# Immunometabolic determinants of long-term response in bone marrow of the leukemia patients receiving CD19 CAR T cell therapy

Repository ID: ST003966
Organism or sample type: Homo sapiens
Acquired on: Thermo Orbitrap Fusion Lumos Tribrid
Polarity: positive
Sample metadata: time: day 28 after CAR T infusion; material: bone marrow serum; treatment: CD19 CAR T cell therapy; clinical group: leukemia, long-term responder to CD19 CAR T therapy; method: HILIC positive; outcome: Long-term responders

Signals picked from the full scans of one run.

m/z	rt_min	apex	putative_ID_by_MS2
124.0869	0.04	9.4e6	C6H10N3+
269.0994	0.05	9.3e6
122.0964	0.05	3.3e6	C8H12N+
537.8789	0.05	2.4e6
226.1803	0.06	2.2e6	C13H24NO2+
114.0913	0.06	1.9e6	C6H12NO+
228.1959	0.06	1.9e6	C13H26NO2+
124.0869	0.17	3.4e6
83.0603	0.27	2.1e6
122.0964	0.37	5.1e6	C8H12N+
264.1595	0.45	6.7e7	C15H22NO3+
252.0197	0.46	7.1e6
210.9931	0.50	3.6e6
83.0603	0.53	2.0e6
125.1073	0.61	3.1e6	C7H13N2+
124.0869	0.63	3.5e6
83.0604	0.63	2.2e6
122.0964	0.65	5.6e6	C8H12N+
278.1387	0.68	2.7e6	C15H20NO4+
532.2513	0.71	2.2e6
83.0604	0.77	2.0e6
354.0718	0.80	3.7e6	C15H14F2N3O3S+
475.2969	0.84	1.1e7
492.3235	0.84	5.8e6
419.2346	0.84	2.3e6	C24H36O4P+
223.0748	0.85	4.9e6
206.0481	0.85	3.9e6
515.3575	0.88	6.2e7	Butyryl trihexyl citrate, C28H50O8 [M+H]+
413.2535	0.88	9.4e6	C22H37O7+
663.4534	0.88	8.3e6
680.4795	0.88	2.0e6
329.1595	0.88	1.9e6
122.0964	0.89	5.6e6	C8H12N+
445.3159	0.89	3.7e6	C24H45O7+
489.3125	0.89	3.4e6	C29H46O4P+
537.3395	0.89	3.1e6
628.1945	0.89	3.0e6
445.1200	0.89	3.0e6
337.2737	0.89	2.4e6
371.1011	0.90	1.1e7
355.0699	0.90	7.7e6
223.0638	0.90	3.7e6
554.1756	0.90	2.8e6
248.0590	0.90	2.7e6
430.3794	0.91	9.7e6
429.3726	0.91	9.4e6
352.3574	0.91	2.3e6	C23H46NO+
324.3262	0.92	9.5e6
446.3992	0.92	9.0e6	C29H52NO2+
428.3887	0.92	3.3e6
401.0766	0.93	1.7e7
250.1187	0.93	5.5e6
399.2506	0.93	4.0e6
383.2218	0.93	2.7e6
369.3515	0.94	1.3e7	C27H45+
430.2436	0.94	6.6e6
568.4270	0.94	3.0e6
338.3419	0.95	2.6e7	C22H44NO+
376.2594	0.96	7.5e7
393.2862	0.96	3.9e7
440.3578	0.96	4.4e6
600.4681	0.96	3.0e6
350.3264	0.96	2.1e6
410.3116	0.96	2.1e6
438.1196	0.97	1.2e9	C22H18F2N5OS+
224.0631	0.97	7.7e7	C10H8F2N3O+
369.0867	0.97	4.3e7	C20H15F2N2OS+
215.0637	0.97	2.1e7	C12H11N2S+
426.3430	0.97	1.7e7
484.3843	0.97	1.5e7
542.4264	0.97	7.2e6
644.4942	0.97	6.0e6
127.0354	0.97	5.2e6
109.5291	0.97	3.0e6
454.3380	0.97	3.0e6
396.2956	0.97	3.0e6
702.5355	0.97	2.4e6
409.3162	0.97	2.0e6
359.3157	0.98	3.0e7	MG 18:0, C21H42O4 [M+H]+
341.3050	0.98	3.0e7	C21H41O3+
528.4105	0.98	2.1e7	C26H58NO9+
376.3421	0.98	1.6e7
422.1427	0.98	1.3e7
586.4526	0.98	1.2e7
688.5203	0.98	6.3e6
339.2895	0.98	6.1e6
368.3007	0.98	4.1e6
746.5622	0.98	3.2e6
513.3861	0.98	2.1e6
470.3687	0.99	2.6e7	C23H52NO8+
412.3271	0.99	2.0e7	C20H46NO7+
572.4368	0.99	2.0e7
331.2844	0.99	1.6e7
313.2740	0.99	1.5e7	C19H37O3+
630.4788	0.99	1.2e7	C31H68NO11+
357.3002	0.99	7.7e6
732.5467	0.99	6.3e6
265.2526	0.99	5.1e6
790.5882	0.99	3.4e6
484.3660	0.99	3.0e6
440.3228	0.99	2.8e6
498.3640	0.99	2.5e6
355.2843	1.00	6.4e7
514.3949	1.00	2.9e7
390.3215	1.00	1.4e7
674.5046	1.00	1.3e7
373.2948	1.00	1.2e7
506.3793	1.00	1.1e7
472.1248	1.00	9.1e6
354.2852	1.00	7.8e6
776.5721	1.00	7.0e6
535.4004	1.00	5.0e6
455.3447	1.00	4.2e6
408.1632	1.00	2.9e6
337.2587	1.00	2.3e6
456.3531	1.01	2.6e7	C22H50NO8+
558.4207	1.01	2.2e7
616.4629	1.01	1.7e7	C30H66NO11+
528.3924	1.01	1.7e7
477.3584	1.01	1.5e7
448.3376	1.01	1.1e7
718.5308	1.01	9.6e6
557.4131	1.01	7.7e6
608.9495	1.01	4.1e6
490.8587	1.01	2.7e6
542.3905	1.01	2.2e6
134.0601	1.01	2.2e6
299.1393	1.02	5.9e7	C17H19N2O3+
470.3505	1.02	3.5e7
205.0794	1.02	2.8e7	C11H13N2S+
550.4056	1.02	2.8e7
499.3716	1.02	2.5e7
585.2701	1.02	2.3e7
500.3785	1.02	2.2e7
398.3113	1.02	2.0e7
601.4398	1.02	1.4e7
660.4891	1.02	1.3e7
283.1078	1.02	1.2e7
579.4264	1.02	1.1e7
584.2628	1.02	1.0e7
282.0573	1.02	9.5e6
762.5568	1.02	8.7e6
340.2693	1.02	7.5e6
454.1144	1.02	6.1e6
461.8375	1.02	3.8e6
581.2393	1.02	2.8e6
513.3710	1.02	2.5e6
315.1342	1.02	2.2e6
415.2117	1.03	1.1e8
492.3637	1.03	5.0e7
543.3977	1.03	4.9e7
521.3845	1.03	3.9e7
432.2382	1.03	3.5e7
572.4183	1.03	2.9e7
442.3372	1.03	2.1e7
441.3297	1.03	2.0e7
602.4467	1.03	1.7e7
119.0855	1.03	1.6e7
279.1053	1.03	1.5e7
623.4524	1.03	1.4e7
704.5146	1.03	1.1e7
559.4716	1.03	6.2e6
91.0542	1.03	5.4e6
483.8504	1.03	4.9e6
545.4086	1.03	4.6e6
135.0805	1.03	4.2e6
295.2269	1.03	3.7e6
561.4870	1.03	3.3e6
681.4941	1.03	2.8e6
426.3071	1.03	2.7e6
441.7876	1.03	2.2e6
586.4162	1.03	2.1e6
514.3765	1.04	5.5e7
240.1807	1.04	5.1e7
565.4105	1.04	4.5e7
463.3428	1.04	4.2e7
594.4318	1.04	3.0e7
281.2475	1.04	2.3e7
299.2583	1.04	1.7e7
384.2955	1.04	1.5e7
434.3219	1.04	1.3e7
645.4651	1.04	1.3e7
646.4719	1.04	1.2e7
263.2370	1.04	1.0e7
575.4667	1.04	7.0e6
228.1959	1.04	6.2e6
748.5404	1.04	5.4e6
253.2526	1.04	5.2e6
557.4560	1.04	3.8e6
118.0651	1.04	3.3e6
528.3752	1.04	2.3e6
536.3898	1.04	6.0e7
507.3687	1.04	5.3e7
558.4028	1.04	4.8e7
587.4238	1.04	4.7e7
485.3558	1.04	4.6e7
609.4368	1.04	3.3e7
279.2319	1.04	2.4e7
616.9462	1.04	1.7e7
178.2870	1.04	7.3e6
